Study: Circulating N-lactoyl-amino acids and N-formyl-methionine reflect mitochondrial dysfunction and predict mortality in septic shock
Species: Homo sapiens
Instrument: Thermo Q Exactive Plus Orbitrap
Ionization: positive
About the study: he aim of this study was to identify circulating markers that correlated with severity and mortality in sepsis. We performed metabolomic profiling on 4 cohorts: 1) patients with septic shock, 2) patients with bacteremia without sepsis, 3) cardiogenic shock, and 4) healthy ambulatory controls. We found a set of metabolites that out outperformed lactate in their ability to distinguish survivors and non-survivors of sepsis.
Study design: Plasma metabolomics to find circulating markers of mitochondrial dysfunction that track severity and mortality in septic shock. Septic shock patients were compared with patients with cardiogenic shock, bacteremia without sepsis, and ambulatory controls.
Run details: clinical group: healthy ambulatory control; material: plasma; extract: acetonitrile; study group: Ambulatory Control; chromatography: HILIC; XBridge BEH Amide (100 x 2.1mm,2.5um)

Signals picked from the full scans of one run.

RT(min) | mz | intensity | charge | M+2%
2.57 | 535.319 | 3.8e4 | - | -
2.59 | 121.072 | 8.4e5 | 1 | -
2.59 | 265.116 | 4.3e4 | - | -
2.61 | 102.066 | 3.3e5 | 1 | -
2.61 | 234.043 | 1.5e5 | - | -
2.61 | 140.068 | 7.5e4 | - | -
2.61 | 232.064 | 4.1e4 | - | -
2.61 | 188.014 | 2.7e4 | - | -
2.61 | 326.196 | 2.7e4 | - | -
2.64 | 191.017 | 3.2e4 | - | -
2.64 | 137.060 | 3.2e4 | - | -
2.66 | 221.064 | 9.3e4 | - | -
2.66 | 85.028 | 6.0e4 | - | -
2.66 | 291.253 | 5.9e4 | - | -
2.66 | 256.025 | 4.3e4 | - | -
2.66 | 237.038 | 3.5e4 | - | -
2.66 | 248.168 | 3.2e4 | - | -
2.66 | 218.048 | 2.8e4 | - | -
2.68 | 310.201 | 6.8e5 | 1 | -
2.68 | 199.082 | 1.7e5 | 1 | -
2.68 | 300.217 | 1.5e5 | 1 | -
2.68 | 534.316 | 1.4e5 | - | -
2.68 | 186.112 | 1.4e5 | 1 | -
2.68 | 167.093 | 1.3e5 | 1 | -
2.68 | 358.258 | 1.3e5 | 1 | -
2.68 | 150.058 | 1.0e5 | - | -
2.68 | 113.071 | 5.5e4 | - | -
2.68 | 526.264 | 5.5e4 | - | -
2.68 | 267.077 | 4.9e4 | - | -
2.68 | 171.088 | 4.6e4 | - | -
2.68 | 550.290 | 3.7e4 | - | -
2.68 | 289.252 | 3.1e4 | - | -
2.68 | 470.287 | 3.0e4 | - | -
2.68 | 291.214 | 2.7e4 | - | -
2.68 | 375.098 | 2.6e4 | - | -
2.70 | 123.941 | 4.1e4 | - | -
2.70 | 660.373 | 3.1e4 | - | -
2.70 | 245.095 | 2.7e4 | - | -
2.72 | 146.081 | 3.5e5 | - | -
2.74 | 168.063 | 4.7e4 | - | -
